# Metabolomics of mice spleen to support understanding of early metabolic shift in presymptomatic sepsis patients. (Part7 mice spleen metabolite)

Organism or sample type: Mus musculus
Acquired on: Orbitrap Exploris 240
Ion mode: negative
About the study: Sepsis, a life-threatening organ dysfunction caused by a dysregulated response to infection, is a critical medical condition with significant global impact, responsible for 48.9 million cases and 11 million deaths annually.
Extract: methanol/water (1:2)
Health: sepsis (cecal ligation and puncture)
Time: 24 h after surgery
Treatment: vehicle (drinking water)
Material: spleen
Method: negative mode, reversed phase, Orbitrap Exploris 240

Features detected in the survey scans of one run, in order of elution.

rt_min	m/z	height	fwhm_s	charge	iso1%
1.18	166.018	2.4e5	3	-	-
1.18	245.089	2.2e5	3	-	-
1.18	274.974	1.8e5	3	-	-
1.18	211.040	1.3e5	3	-	-
1.18	299.919	9.0e4	3	-	-
1.19	127.051	4.6e5	4	-	-
1.19	248.108	2.0e5	3	-	-
1.19	103.004	1.5e5	6	-	-
1.19	238.051	1.4e5	3	-	-
1.19	285.990	1.3e5	3	-	-
1.19	256.130	8.8e4	2	-	-
1.20	255.110	5.8e5	3	-	-
1.20	101.072	4.5e5	3	-	-
1.20	113.072	2.7e5	3	-	-
1.20	316.001	2.3e5	3	-	-
1.20	163.025	1.9e5	3	-	-
1.20	124.991	1.9e5	3	-	-
1.20	269.995	1.8e5	2	-	-
1.20	176.070	1.5e5	3	-	-
1.20	217.976	1.4e5	3	-	-
1.20	262.974	8.0e4	3	-	-
1.20	72.009	6.8e4	6	-	-
1.21	156.078	3.3e5	3	-	-
1.21	298.114	3.0e5	2	-	-
1.21	355.136	3.0e5	2	-	-
1.21	184.073	2.6e5	3	-	-
1.21	347.216	2.5e5	2	-	-
1.21	174.102	1.1e5	3	-	-
1.21	273.030	9.5e4	3	-	-
1.21	354.044	7.4e4	3	-	-
1.22	151.077	3.9e5	3	-	-
1.22	403.149	3.0e5	2	-	-
1.22	154.015	2.1e5	3	-	-
1.22	282.121	2.1e5	3	-	-
1.22	251.079	1.4e5	3	-	-
1.22	181.072	1.3e5	4	-	-
1.22	118.993	7.9e4	37	-	-
1.22	330.179	7.7e4	3	-	-
1.22	374.077	7.3e4	2	-	-
1.23	286.974	4.2e5	3	-	-
1.23	245.971	3.0e5	3	-	-
1.23	363.122	2.9e5	3	-	-
1.23	383.100	2.7e5	2	-	-
1.23	347.019	2.4e5	3	-	-
1.23	353.090	1.3e5	3	-	-
1.23	369.122	9.5e4	3	-	-
1.23	253.050	9.5e4	3	-	-
1.24	259.105	3.9e5	5	-	-
1.24	393.132	3.3e5	3	-	-
1.24	323.079	2.7e5	3	-	-
1.24	268.105	1.9e5	3	-	-
1.24	217.048	1.7e5	5	-	-
1.24	235.942	1.4e5	4	-	-
1.24	346.010	1.1e5	3	-	-
1.24	102.934	7.3e4	68	-	-
1.25	260.137	6.1e5	3	1	8
1.25	275.054	2.5e5	4	-	-
1.25	224.804	2.1e5	3	-	-
1.25	226.801	1.4e5	3	-	-
1.25	445.169	9.9e4	3	-	-
1.26	397.116	5.2e5	3	1	14
1.26	145.931	3.3e5	8	-	-
1.26	283.105	2.7e5	3	-	-
1.26	415.157	1.8e5	3	1	19
1.26	427.127	1.7e5	3	-	-
1.26	396.120	1.2e5	3	-	-
1.26	368.109	1.1e5	5	-	-
1.26	239.078	1.1e5	5	-	-
1.26	353.070	1.1e5	3	-	-
1.26	288.132	9.4e4	3	-	-
1.27	209.067	5.7e5	4	1	8
1.27	120.013	5.6e5	3	-	-
1.27	194.103	4.0e5	3	-	-
1.27	247.041	3.8e5	5	-	-
1.27	119.035	3.6e5	6	-	-
1.27	300.076	2.4e5	3	-	-
1.27	101.024	2.3e5	4	-	-
1.27	159.078	1.9e5	3	-	-
1.27	287.148	1.8e5	3	-	-
1.27	385.147	1.6e5	3	-	-
1.27	71.014	1.3e5	6	-	-
1.27	161.046	1.2e5	7	-	-
1.27	185.057	1.1e5	3	-	-
1.27	113.024	1.0e5	6	-	-
1.29	230.126	4.5e5	3	-	-
1.29	308.099	3.8e5	3	1	14
1.29	88.040	2.6e5	3	-	-
1.30	155.874	3.2e5	4	-	-
1.30	157.872	2.3e5	3	-	-
1.30	234.056	1.2e5	3	-	-
1.30	442.168	1.1e5	3	-	-
1.30	164.039	1.0e5	3	-	-
1.31	350.071	4.1e5	3	1	14
1.31	236.078	3.4e5	3	-	-
1.31	164.836	2.0e5	3	-	-
1.31	303.921	1.9e5	3	-	-
1.31	333.932	1.7e5	3	-	-
1.31	267.945	1.7e5	3	-	-
1.31	116.035	1.6e5	3	-	-
1.31	161.009	1.3e5	3	-	-
1.31	299.074	1.3e5	3	-	-
1.31	293.013	1.3e5	3	-	-
1.31	305.918	1.2e5	3	-	-
1.31	125.873	1.1e5	3	-	-
1.31	214.997	1.1e5	3	-	-
1.31	215.869	1.0e5	3	-	-
1.31	174.088	9.8e4	3	-	-
1.31	275.002	8.7e4	3	-	-
1.31	197.808	7.8e4	3	-	-
1.31	329.948	7.4e4	4	-	-
1.32	202.084	3.9e5	3	-	-
1.32	242.079	2.6e5	3	-	-
1.32	207.045	2.4e5	3	-	-
1.32	225.897	2.2e5	10	-	-
1.32	275.908	1.3e5	5	-	-
1.32	237.934	9.8e4	3	-	-
1.32	82.954	9.7e4	3	-	-
1.32	212.024	7.0e4	3	-	-
1.32	252.066	6.8e4	3	-	-
1.32	256.955	6.7e4	3	-	-
1.32	127.870	6.7e4	9	-	-
1.33	257.072	3.1e5	3	-	-
1.33	149.046	9.9e4	7	-	-
1.33	195.045	7.9e4	3	-	-
1.34	396.163	6.1e5	3	-	-
1.34	366.152	3.5e5	3	-	-
1.34	220.083	2.8e5	4	1	11
1.34	266.088	1.7e5	3	-	-
1.34	437.189	1.7e5	3	-	-
1.34	395.096	1.5e5	3	-	-
1.34	269.927	8.1e4	3	-	-
1.34	316.025	7.5e4	6	-	-
1.34	198.089	7.4e4	3	-	-
1.34	152.996	7.1e4	3	-	-
1.35	422.107	6.3e5	3	1	14
1.35	152.002	5.4e5	3	-	-
1.35	309.887	3.4e5	3	-	-
1.35	273.911	3.1e5	5	-	-
1.35	311.884	2.3e5	3	-	-
1.35	414.014	1.3e5	3	-	-
1.35	377.049	1.2e5	3	-	-
1.35	263.961	1.1e5	4	-	-
1.35	279.945	9.6e4	3	-	-
1.35	345.864	9.3e4	3	-	-
1.35	384.003	8.5e4	3	-	-
1.35	274.919	8.1e4	3	-	-
1.35	306.083	8.0e4	5	-	-
1.35	299.938	7.9e4	4	-	-
1.35	347.861	7.8e4	3	-	-
1.35	284.947	7.5e4	3	-	-
1.35	283.939	7.0e4	4	-	-
1.35	273.990	6.6e4	3	-	-
1.36	145.931	5.0e5	6	-	-
1.36	110.976	9.6e4	3	-	-
1.37	202.084	4.5e5	3	-	-
1.37	274.152	3.4e5	3	1	9
1.37	288.132	3.4e5	3	-	-
1.37	157.037	1.9e5	3	-	-
1.37	289.116	1.8e5	3	-	-
1.37	270.121	1.7e5	3	-	-
1.37	274.070	1.6e5	3	-	-
1.37	135.902	1.5e5	7	-	-
1.37	238.093	9.1e4	3	-	-
1.37	215.905	7.5e4	2	-	-
1.38	132.868	4.9e5	9	-	-
1.38	134.865	4.5e5	9	-	-
1.38	410.179	9.0e4	3	-	-
1.38	126.881	7.4e4	6	-	-
1.38	166.029	7.3e4	2	-	-
1.40	105.019	4.4e5	2	-	-
1.40	215.160	3.5e5	3	-	-
1.40	313.953	3.0e5	3	-	-
1.40	206.104	3.0e5	3	-	-
1.40	102.949	2.6e5	7	-	-
1.40	146.082	2.1e5	3	-	-
1.40	152.120	1.8e5	3	-	-
1.40	315.950	1.8e5	3	-	-
1.40	136.863	1.6e5	9	-	-
1.40	323.982	1.1e5	3	-	-
1.40	334.011	8.2e4	3	-	-
1.40	278.984	7.6e4	3	-	-
1.40	187.861	6.6e4	5	-	-
1.41	215.067	4.0e5	3	1	8
1.41	339.838	1.2e5	10	1	19
1.41	183.849	8.2e4	5	-	-
1.42	304.870	1.1e5	10	-	-
1.42	263.002	7.3e4	3	-	-
1.43	131.046	2.2e5	4	-	-
1.43	225.055	2.1e5	3	-	-
1.43	343.995	1.6e5	5	1	15
1.43	259.023	1.5e5	4	-	-
1.43	348.859	1.3e5	10	-	-
1.43	321.966	8.8e4	3	-	-
1.43	263.961	7.5e4	3	-	-
1.43	285.084	7.0e4	3	-	-
1.44	111.020	6.4e5	3	-	-
1.44	243.062	1.3e5	5	-	-
1.44	418.112	7.8e4	3	-	-
1.44	303.095	7.7e4	3	-	-
1.45	389.168	6.2e5	3	1	15
1.45	207.045	1.6e5	3	-	-
1.46	88.040	4.8e5	3	-	-
1.46	351.105	3.4e5	3	-	-
1.46	300.006	2.3e5	3	-	-
1.46	168.030	1.5e5	3	-	-
1.46	99.009	1.3e5	7	-	-
1.46	276.114	1.2e5	3	-	-
1.46	128.035	6.9e4	4	-	-
1.47	274.105	6.3e5	3	-	-
1.47	260.089	5.1e5	3	-	-
1.47	160.062	2.9e5	3	-	-
1.47	328.037	2.8e5	3	-	-
1.47	333.094	2.7e5	3	-	-
1.47	283.078	2.6e5	4	1	11
1.47	220.083	2.6e5	3	1	9
1.47	442.116	2.5e5	3	-	-
1.47	259.986	2.3e5	3	-	-
1.47	373.058	1.9e5	3	-	-
1.47	266.088	1.2e5	3	-	-
1.47	259.003	1.0e5	3	-	-
1.47	248.974	8.5e4	4	-	-
1.47	371.042	7.8e4	3	-	-
1.47	101.024	7.0e4	4	-	-
1.48	87.009	3.0e5	4	-	-
1.48	308.099	2.6e5	3	-	-
1.48	417.917	1.7e5	3	1	23
1.48	119.035	1.2e5	4	-	-
1.48	267.994	1.1e5	3	-	-
1.48	324.094	1.1e5	3	-	-
1.48	214.989	9.4e4	3	-	-
1.48	285.940	8.8e4	5	-	-
1.48	363.029	8.1e4	3	-	-
1.48	249.957	7.8e4	3	-	-
1.48	388.058	7.7e4	3	-	-
1.50	304.000	1.3e5	5	-	-
1.50	283.942	1.1e5	5	-	-
1.50	293.971	1.0e5	3	-	-
1.50	565.049	9.3e4	5	1	21
1.50	239.929	7.9e4	3	-	-
1.50	323.023	7.8e4	11	-	-
1.51	187.120	9.5e4	3	-	-
1.51	354.976	9.1e4	3	-	-
1.51	339.838	8.3e4	4	1	20
1.51	346.944	8.0e4	3	-	-
1.51	308.971	7.0e4	3	-	-
1.52	225.897	6.4e5	3	-	-
1.52	135.902	4.9e5	3	-	-
1.52	132.868	4.6e5	4	-	-
1.52	215.869	4.5e5	3	-	-
1.52	162.839	4.3e5	3	-	-
1.52	160.842	4.2e5	3	-	-
1.52	155.874	4.0e5	3	-	-
1.52	125.873	3.8e5	3	-	-
1.52	134.865	3.8e5	4	-	-
1.52	217.866	2.9e5	3	-	-
1.52	157.872	2.6e5	3	-	-
1.52	127.870	2.6e5	3	-	-
1.52	227.894	2.1e5	3	-	-
1.52	207.837	1.8e5	3	-	-
1.52	197.902	1.7e5	3	-	-
1.52	183.848	1.6e5	3	-	-
1.52	219.846	1.6e5	3	-	-
1.52	137.899	1.6e5	3	-	-
1.52	205.840	1.5e5	3	-	-
1.52	164.836	1.4e5	3	-	-
1.52	136.863	1.3e5	4	-	-
1.52	344.948	1.3e5	3	-	-
1.52	229.874	1.2e5	3	-	-
1.52	185.845	1.0e5	2	-	-
1.52	170.871	9.8e4	3	-	-
1.52	221.843	9.5e4	3	-	-
1.52	126.881	9.5e4	3	-	-
1.52	134.988	8.6e4	3	-	-
1.52	197.808	7.9e4	3	-	-
1.52	187.861	7.6e4	3	-	-
1.52	257.819	7.5e4	3	-	-
1.52	239.903	7.4e4	3	-	-
1.52	136.910	7.1e4	5	-	-
1.52	255.822	6.9e4	3	-	-
1.52	128.878	6.8e4	3	-	-
1.52	163.847	6.6e4	3	-	-
1.52	170.833	6.6e4	3	-	-
1.53	238.875	7.4e4	2	-	-
1.54	258.075	5.1e5	3	-	-
1.54	222.098	4.6e5	3	-	-
1.54	302.055	4.1e5	3	-	-
1.54	336.091	4.0e5	3	-	-
1.54	271.105	1.0e5	3	-	-
1.54	100.934	7.7e4	4	-	-
1.55	177.034	6.2e5	2	-	-
1.55	128.035	6.1e5	2	-	-
1.55	260.089	5.8e5	3	1	13
1.55	145.062	5.0e5	2	-	-
1.55	248.071	4.6e5	2	-	-
1.55	130.062	4.0e5	3	-	-
1.55	246.110	3.4e5	3	-	-
1.55	232.932	3.4e5	3	-	-
1.55	192.034	2.8e5	3	-	-
1.55	446.189	2.1e5	2	-	-
1.55	205.035	1.9e5	2	-	-
1.55	375.188	1.8e5	2	-	-
1.55	157.931	1.8e5	3	-	-
1.55	317.008	1.3e5	3	-	-
1.55	290.099	1.3e5	2	-	-
1.55	316.000	1.2e5	2	-	-
1.55	132.030	1.2e5	3	-	-
1.55	143.952	1.0e5	3	-	-
1.55	590.194	1.0e5	3	-	-
1.55	149.046	9.0e4	3	-	-
1.55	186.934	8.5e4	3	-	-
1.55	160.062	6.9e4	3	-	-
1.56	71.014	4.8e5	3	-	-
1.56	279.036	4.4e5	3	-	-
1.56	85.030	3.4e5	3	-	-
1.56	175.025	2.5e5	3	-	-
1.56	383.047	2.3e5	2	-	-
1.56	229.048	2.3e5	3	-	-
1.56	331.948	2.0e5	3	1	11
1.56	146.046	1.9e5	3	-	-
1.56	219.015	1.8e5	3	-	-
1.56	355.009	1.7e5	4	-	-
1.56	162.982	1.5e5	8	-	-
1.56	237.025	1.4e5	3	-	-
1.56	250.003	1.4e5	3	-	-
1.56	83.014	1.3e5	3	-	-
1.56	145.014	1.0e5	3	-	-
1.56	242.151	8.7e4	3	-	-
1.56	73.029	7.0e4	3	-	-
1.57	290.088	2.9e5	3	-	-
1.57	236.005	2.1e5	4	-	-
1.57	113.989	1.1e5	5	-	-
1.57	272.934	7.5e4	3	-	-
1.58	358.045	5.1e5	3	1	11
1.58	115.004	2.6e5	2	-	-
1.58	353.055	1.2e5	3	-	-
1.58	289.937	9.5e4	17	-	-
1.58	435.958	8.6e4	3	-	-
1.60	471.935	6.5e4	3	-	-
1.61	221.902	8.5e4	2	-	-
1.61	125.018	8.2e4	3	-	-
1.62	221.060	9.9e4	3	-	-
1.63	329.008	1.2e5	3	-	-
1.63	350.109	7.8e4	3	-	-
1.63	328.000	6.9e4	3	-	-
1.65	132.868	3.3e5	7	-	-
1.67	315.885	3.1e5	10	-	-
1.67	317.882	1.9e5	10	-	-
1.67	325.913	1.1e5	12	-	-
1.67	279.908	1.0e5	14	-	-
1.67	215.104	6.9e4	3	-	-
1.68	533.222	2.1e5	4	1	26
1.68	249.055	9.2e4	6	-	-
1.70	127.870	5.0e5	9	1	2
1.70	207.837	3.3e5	9	-	-
1.70	205.840	3.1e5	9	-	-
1.70	129.936	2.3e5	4	-	-
1.70	161.850	1.4e5	8	-	-
1.70	163.847	1.3e5	9	-	-
1.70	209.834	1.1e5	9	-	-
1.70	173.926	1.0e5	4	-	-
1.70	197.808	1.0e5	9	-	-
1.70	255.822	9.9e4	9	-	-
1.70	144.923	9.8e4	5	-	-
1.70	257.819	9.6e4	10	-	-
1.70	219.863	9.4e4	9	-	-
1.70	187.874	9.1e4	8	-	-
1.70	195.811	8.1e4	10	-	-
1.70	85.947	7.7e4	4	-	-
1.70	238.875	7.3e4	9	-	-
1.71	146.046	2.5e5	4	-	-
1.71	192.034	6.7e4	3	-	-
1.73	270.911	2.4e5	4	-	-
1.73	272.908	1.6e5	3	-	-
1.73	280.940	1.5e5	4	-	-
1.73	290.968	7.9e4	4	-	-
1.74	197.902	2.9e5	9	-	-
1.74	123.902	9.6e4	15	-	-
1.74	223.902	7.0e4	8	-	-
1.75	125.873	5.8e5	4	1	3
1.75	207.931	5.1e5	11	1	3
1.75	102.949	3.1e5	25	-	-
1.75	219.845	1.8e5	10	-	-
1.75	239.903	1.5e5	7	-	-
1.75	336.859	1.3e5	6	1	15
1.75	134.988	1.3e5	11	-	-
1.75	256.955	1.2e5	12	-	-
1.75	199.899	9.7e4	9	-	-
1.75	511.793	8.8e4	10	1	27
1.75	465.787	8.0e4	9	1	36
1.75	153.913	7.8e4	9	-	-
1.75	156.895	7.6e4	27	-	-
1.75	231.871	7.3e4	10	-	-
1.76	132.868	5.6e5	5	-	-
1.76	134.865	4.7e5	5	-	-
1.76	137.899	2.9e5	10	-	-
1.76	155.874	2.8e5	5	-	-
1.76	229.874	2.2e5	9	-	-
1.76	157.872	1.9e5	5	-	-
1.76	136.910	1.5e5	5	-	-
1.76	170.871	1.5e5	10	-	-
